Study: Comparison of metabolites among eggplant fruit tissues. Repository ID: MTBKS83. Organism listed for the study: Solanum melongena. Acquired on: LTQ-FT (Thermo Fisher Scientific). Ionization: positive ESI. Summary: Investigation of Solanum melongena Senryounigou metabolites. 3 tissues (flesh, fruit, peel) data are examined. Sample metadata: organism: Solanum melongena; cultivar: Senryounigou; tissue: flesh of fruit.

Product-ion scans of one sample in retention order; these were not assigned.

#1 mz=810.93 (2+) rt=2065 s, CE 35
666.09 -> I=193
680.09 -> I=611
681.03 -> I=127
722.66 -> I=132
736.63 -> I=999
737.58 -> I=179
787.89 -> I=84
788.67 -> I=117
793.25 -> I=65
1065.53 -> I=72
1164.61 -> I=177
1165.61 -> I=93
1221.58 -> I=82
1222.62 -> I=56

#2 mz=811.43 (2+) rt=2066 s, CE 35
666.13 -> I=262
679.86 -> I=538
680.67 -> I=603
722.72 -> I=244
736.37 -> I=914
737.13 -> I=999
737.93 -> I=116
788.13 -> I=204
789.11 -> I=96
793.18 -> I=142
1065.54 -> I=120
1164.57 -> I=286
1165.64 -> I=220
1221.64 -> I=131

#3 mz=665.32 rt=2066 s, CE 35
187.13 -> I=36
283.22 -> I=48
293.22 -> I=204
396.46 -> I=27
419.26 -> I=94
437.27 -> I=398
455.18 -> I=999
472.07 -> I=42
473.08 -> I=517
553.65 -> I=21
554.44 -> I=20
629.40 -> I=174
646.64 -> I=71
647.25 -> I=107

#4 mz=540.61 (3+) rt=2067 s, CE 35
475.05 -> I=24
491.59 -> I=180
497.91 -> I=96
509.81 -> I=156
524.69 -> I=33
525.45 -> I=30
526.17 -> I=22
582.96 -> I=53
626.37 -> I=29
679.82 -> I=49
680.50 -> I=63
736.37 -> I=999
737.01 -> I=752
737.63 -> I=241

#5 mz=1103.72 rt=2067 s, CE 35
339.21 -> I=74
485.42 -> I=123
486.29 -> I=84
607.29 -> I=125
647.37 -> I=234
665.36 -> I=999
666.29 -> I=373
891.56 -> I=70
892.58 -> I=115
1043.46 -> I=348
1044.44 -> I=210
1045.53 -> I=76
1083.67 -> I=190
1084.66 -> I=134

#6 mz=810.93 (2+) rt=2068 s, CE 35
666.09 -> I=175
667.12 -> I=71
680.11 -> I=630
681.09 -> I=139
722.79 -> I=230
736.62 -> I=999
737.59 -> I=206
787.87 -> I=103
788.59 -> I=107
793.19 -> I=80
1065.52 -> I=90
1164.54 -> I=213
1165.55 -> I=117
1221.63 -> I=93

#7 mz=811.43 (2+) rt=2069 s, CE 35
665.81 -> I=98
666.64 -> I=101
680.06 -> I=576
681.04 -> I=127
722.68 -> I=168
727.63 -> I=64
736.64 -> I=999
737.49 -> I=233
788.16 -> I=168
994.45 -> I=55
1065.52 -> I=93
1164.66 -> I=191
1165.68 -> I=130
1221.66 -> I=87

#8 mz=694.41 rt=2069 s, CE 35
243.26 -> I=95
261.26 -> I=208
335.42 -> I=157
353.26 -> I=999
354.48 -> I=37
469.38 -> I=34
479.31 -> I=45
485.35 -> I=33
497.30 -> I=224
501.07 -> I=66
514.81 -> I=313
595.53 -> I=64
596.40 -> I=35
659.35 -> I=128

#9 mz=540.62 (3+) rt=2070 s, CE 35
491.46 -> I=123
497.90 -> I=75
509.69 -> I=76
525.69 -> I=64
583.07 -> I=22
680.10 -> I=63
736.65 -> I=999
737.58 -> I=182

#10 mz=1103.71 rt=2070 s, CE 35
339.22 -> I=65
485.50 -> I=112
486.48 -> I=93
607.35 -> I=110
647.36 -> I=188
648.32 -> I=97
665.39 -> I=999
666.35 -> I=391
667.38 -> I=107
892.43 -> I=150
1043.57 -> I=383
1044.56 -> I=139
1083.64 -> I=178
1084.69 -> I=149

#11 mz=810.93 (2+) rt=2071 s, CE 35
665.89 -> I=77
666.58 -> I=83
680.10 -> I=600
681.09 -> I=95
722.69 -> I=138
736.65 -> I=999
737.67 -> I=136
787.86 -> I=73
788.63 -> I=97
793.57 -> I=60
1065.56 -> I=109
1164.63 -> I=190
1165.59 -> I=101
1221.60 -> I=84

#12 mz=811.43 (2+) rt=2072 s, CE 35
666.24 -> I=125
667.18 -> I=46
680.15 -> I=549
681.27 -> I=101
722.61 -> I=120
736.67 -> I=999
737.65 -> I=134
788.08 -> I=120
994.60 -> I=49
1066.65 -> I=58
1164.60 -> I=162
1165.58 -> I=104
1221.63 -> I=68
1222.54 -> I=47

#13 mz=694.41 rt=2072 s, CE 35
243.29 -> I=113
261.27 -> I=213
335.44 -> I=187
353.31 -> I=999
354.27 -> I=41
405.45 -> I=32
469.26 -> I=46
497.32 -> I=206
501.12 -> I=75
514.12 -> I=37
514.93 -> I=299
595.48 -> I=46
597.59 -> I=76
659.28 -> I=90

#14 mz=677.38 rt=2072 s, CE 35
291.34 -> I=215
353.29 -> I=525
369.13 -> I=208
417.29 -> I=296
435.42 -> I=313
453.09 -> I=411
467.25 -> I=999
485.05 -> I=798
507.61 -> I=277
627.13 -> I=186
640.64 -> I=263
645.05 -> I=472
658.86 -> I=176
661.34 -> I=181

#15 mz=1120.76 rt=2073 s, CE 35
648.33 -> I=132
665.40 -> I=291
666.45 -> I=477
702.52 -> I=60
893.63 -> I=87
894.48 -> I=74
915.48 -> I=110
1044.45 -> I=530
1084.66 -> I=252
1087.36 -> I=97
1093.54 -> I=62
1101.71 -> I=204
1102.47 -> I=999
1103.41 -> I=57

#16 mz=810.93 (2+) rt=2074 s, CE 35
666.20 -> I=194
680.15 -> I=576
681.08 -> I=108
722.64 -> I=136
736.67 -> I=999
737.60 -> I=201
787.83 -> I=85
788.62 -> I=124
792.98 -> I=67
1065.51 -> I=66
1164.58 -> I=177
1165.55 -> I=107
1221.65 -> I=81
1222.65 -> I=57

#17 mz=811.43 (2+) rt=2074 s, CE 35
666.13 -> I=171
680.09 -> I=666
681.04 -> I=138
722.41 -> I=79
723.01 -> I=79
736.65 -> I=999
737.55 -> I=196
788.17 -> I=173
793.23 -> I=70
794.15 -> I=68
1065.54 -> I=82
1164.53 -> I=176
1165.59 -> I=105
1221.61 -> I=86

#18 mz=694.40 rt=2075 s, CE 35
243.26 -> I=102
261.12 -> I=219
335.35 -> I=103
353.23 -> I=999
354.63 -> I=84
471.25 -> I=72
485.08 -> I=118
497.28 -> I=145
501.10 -> I=127
514.79 -> I=269
595.60 -> I=250
596.64 -> I=101
658.79 -> I=89
659.50 -> I=120

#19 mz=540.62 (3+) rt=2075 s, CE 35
475.06 -> I=20
491.53 -> I=204
498.00 -> I=46
509.80 -> I=106
525.76 -> I=46
626.43 -> I=25
680.01 -> I=59
736.67 -> I=999
737.58 -> I=192
808.41 -> I=21

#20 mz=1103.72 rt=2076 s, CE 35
485.37 -> I=110
486.27 -> I=97
607.33 -> I=81
633.32 -> I=64
647.30 -> I=176
648.38 -> I=67
665.38 -> I=999
666.36 -> I=355
667.52 -> I=82
892.53 -> I=132
1043.52 -> I=310
1044.49 -> I=201
1083.68 -> I=259
1084.72 -> I=145

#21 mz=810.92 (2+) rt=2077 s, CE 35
666.09 -> I=169
680.13 -> I=570
681.06 -> I=125
722.60 -> I=157
736.68 -> I=999
737.60 -> I=188
788.12 -> I=130
793.20 -> I=65
1065.51 -> I=59
1066.58 -> I=55
1164.59 -> I=164
1165.61 -> I=122
1221.64 -> I=75
1222.62 -> I=69

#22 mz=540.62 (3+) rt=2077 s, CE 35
482.15 -> I=27
491.39 -> I=145
497.62 -> I=38
498.36 -> I=33
509.82 -> I=105
525.89 -> I=40
626.46 -> I=24
680.10 -> I=75
680.88 -> I=22
736.64 -> I=999
737.54 -> I=163

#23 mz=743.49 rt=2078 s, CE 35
353.36 -> I=43
533.46 -> I=102
571.52 -> I=999
572.80 -> I=45
599.43 -> I=93
600.68 -> I=69
601.65 -> I=149
607.77 -> I=120
629.33 -> I=41
646.53 -> I=44
693.64 -> I=295
725.23 -> I=182
727.04 -> I=48
728.12 -> I=45

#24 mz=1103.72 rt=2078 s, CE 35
485.36 -> I=155
486.35 -> I=125
607.27 -> I=150
647.37 -> I=188
648.45 -> I=91
665.38 -> I=999
666.29 -> I=497
667.40 -> I=81
892.40 -> I=113
893.34 -> I=75
1043.46 -> I=362
1044.53 -> I=250
1083.60 -> I=238
1084.61 -> I=128

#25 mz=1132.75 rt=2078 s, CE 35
665.44 -> I=29
810.56 -> I=32
1043.46 -> I=45
1101.50 -> I=999
1102.62 -> I=23

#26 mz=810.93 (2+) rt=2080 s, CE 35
666.04 -> I=147
680.06 -> I=618
680.89 -> I=85
722.63 -> I=172
727.68 -> I=50
736.62 -> I=999
737.58 -> I=143
788.13 -> I=180
793.60 -> I=90
994.51 -> I=46
1065.54 -> I=103
1164.60 -> I=174
1165.57 -> I=113
1221.65 -> I=88

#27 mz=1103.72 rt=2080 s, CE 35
485.46 -> I=169
486.43 -> I=125
607.30 -> I=168
647.36 -> I=294
665.31 -> I=999
666.28 -> I=455
667.41 -> I=105
892.47 -> I=162
893.48 -> I=103
1043.43 -> I=482
1044.49 -> I=369
1045.78 -> I=85
1083.67 -> I=189
1084.65 -> I=205

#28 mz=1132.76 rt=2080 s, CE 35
665.30 -> I=77
1043.25 -> I=52
1083.72 -> I=39
1101.41 -> I=999
1102.43 -> I=97

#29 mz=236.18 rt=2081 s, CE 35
86.03 -> I=999
87.10 -> I=50

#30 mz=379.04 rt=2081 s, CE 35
309.24 -> I=84
310.06 -> I=999
311.06 -> I=142
311.97 -> I=285
